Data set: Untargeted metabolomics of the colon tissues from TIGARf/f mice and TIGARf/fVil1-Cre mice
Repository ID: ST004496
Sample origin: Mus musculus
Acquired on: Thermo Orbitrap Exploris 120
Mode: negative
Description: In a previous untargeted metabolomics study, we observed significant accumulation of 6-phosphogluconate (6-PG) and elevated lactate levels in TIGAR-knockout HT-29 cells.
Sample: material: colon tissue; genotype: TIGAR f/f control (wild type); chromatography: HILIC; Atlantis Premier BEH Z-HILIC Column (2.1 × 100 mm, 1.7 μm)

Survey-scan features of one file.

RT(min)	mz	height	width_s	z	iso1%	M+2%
4.15	704.0837	6.7e5	1	-	-	-
4.15	526.9874	6.3e5	5	-	-	-
4.15	862.0341	5.4e5	4	-	-	-
4.15	417.0361	4.1e5	1	-	-	-
4.15	291.0074	1.5e6	8	-	-	-
4.15	895.0181	1.3e6	6	1	44	-
4.15	203.0822	1.1e6	8	-	-	-
4.15	554.0403	1.1e6	6	-	-	-
4.15	280.9786	8.5e5	4	-	-	-
4.15	209.0044	7.1e5	9	-	-	-
4.15	540.0776	6.1e5	2	-	-	-
4.15	581.0427	5.4e5	3	-	-	-
4.15	306.0323	4.5e5	5	-	-	-
4.16	619.0196	1.3e6	4	-	-	-
4.16	70.4491	1.1e6	7	-	-	-
4.16	961.5486	9.7e5	3	-	-	-
4.16	427.0184	6.3e5	12	-	-	-
4.16	76.2561	5.2e5	2	-	-	-
4.16	701.0223	1.6e6	3	-	-	-
4.16	373.0101	1.3e6	7	-	-	-
4.16	1003.0515	7.3e5	6	-	-	-
4.16	308.0308	7.1e5	2	-	-	-
4.16	362.9812	6.9e5	8	-	-	-
4.16	606.9209	5.3e5	4	-	-	-
4.16	865.0286	3.9e5	3	-	-	-
4.16	904.0087	3.3e5	2	-	-	-
4.16	127.0013	1.4e6	9	-	-	-
4.16	171.0275	9.9e5	8	-	-	-
4.16	973.5291	7.2e5	3	-	-	-
4.16	1014.5297	5.7e5	9	-	-	-
4.16	106.7838	5.5e5	6	-	-	-
4.17	1002.0484	2.9e6	4	2	65	-
4.17	79.5607	1.2e6	4	-	-	-
4.17	97.6723	1.1e6	5	-	-	-
4.17	203.0741	7.4e5	2	-	-	-
4.17	979.0254	5.6e5	3	-	-	-
4.17	88.6722	4.7e5	7	-	-	-
4.17	137.7590	4.2e5	4	-	-	-
4.17	117.2580	4.2e5	3	-	-	-
4.17	903.0055	2.5e6	10	-	-	-
4.17	738.9994	2.4e6	9	-	-	-
4.17	88.5607	2.1e6	6	-	-	-
4.17	985.0079	2.0e6	10	-	-	-
4.17	920.0457	1.2e6	2	-	-	-
4.17	568.0093	1.1e6	4	-	-	-
4.17	732.0155	1.0e6	4	-	-	-
4.17	96.7570	4.4e5	2	-	-	-
4.17	158.2600	3.5e5	4	-	-	-
4.18	537.0167	1.3e6	4	-	-	-
4.18	455.0132	1.2e6	5	-	-	-
4.18	783.0260	6.1e5	4	-	-	-
4.18	76.2560	5.0e5	4	-	-	-
4.18	288.0079	4.6e5	2	-	-	-
4.18	973.0275	1.2e6	2	-	-	-
4.18	1014.0292	1.0e6	8	-	-	-
4.18	932.0269	5.2e5	9	-	-	-
4.18	335.0339	5.0e5	7	-	-	-
4.19	1043.5514	1.1e6	3	-	-	-
4.19	124.0016	8.9e5	8	-	-	-
4.19	130.0622	4.4e5	2	-	-	-
4.19	1045.0554	6.3e5	3	-	-	-
4.19	390.0332	4.7e5	9	-	-	-
4.20	307.0271	3.6e6	7	-	-	-
4.20	690.9934	5.8e5	7	-	-	-
4.20	814.0183	5.0e5	2	-	-	-
4.20	242.0340	4.8e5	4	-	-	-
4.20	658.0001	4.1e5	8	-	-	-
4.20	821.0025	2.4e6	10	1	25	-
4.20	591.0247	5.1e5	5	-	-	-
4.20	606.9134	5.1e5	3	-	-	-
4.20	82.0035	3.9e5	2	-	-	-
4.21	201.0709	2.0e6	8	-	-	-
4.21	608.9911	5.2e5	8	-	-	-
4.21	120.0316	3.8e5	9	-	-	-
4.21	656.9964	1.8e6	11	-	-	-
4.21	223.0272	8.6e5	5	-	-	-
4.21	986.0112	7.0e5	7	-	-	-
4.21	740.0029	6.1e5	9	-	-	-
4.21	929.0458	6.8e5	4	-	-	-
4.21	684.0398	6.1e5	4	-	-	-
4.21	263.0125	3.3e5	6	-	-	-
4.22	438.0201	7.7e5	4	-	-	-
4.22	1043.5514	5.4e5	2	-	-	-
4.22	714.9972	4.5e5	3	-	-	-
4.22	84.8935	4.1e5	4	-	-	-
4.23	1010.0453	1.4e6	4	1	45	-
4.23	616.0047	7.5e5	4	-	-	-
4.23	75.7820	7.5e5	4	-	-	-
4.23	410.9868	7.0e5	12	-	-	-
4.23	305.0385	5.1e5	4	-	-	-
4.23	606.9219	4.8e5	2	-	-	-
4.23	485.0231	2.6e6	2	-	-	-
4.23	928.0428	2.4e6	4	-	-	-
4.23	731.0325	1.9e6	2	1	22	-
4.23	813.0360	1.5e6	3	-	-	-
4.23	452.0193	7.1e5	3	-	-	-
4.23	952.0027	6.1e5	3	-	-	-
4.23	192.9901	5.7e5	4	-	-	-
4.23	862.0111	5.4e5	3	-	-	-
4.23	895.0406	5.1e5	2	-	-	-
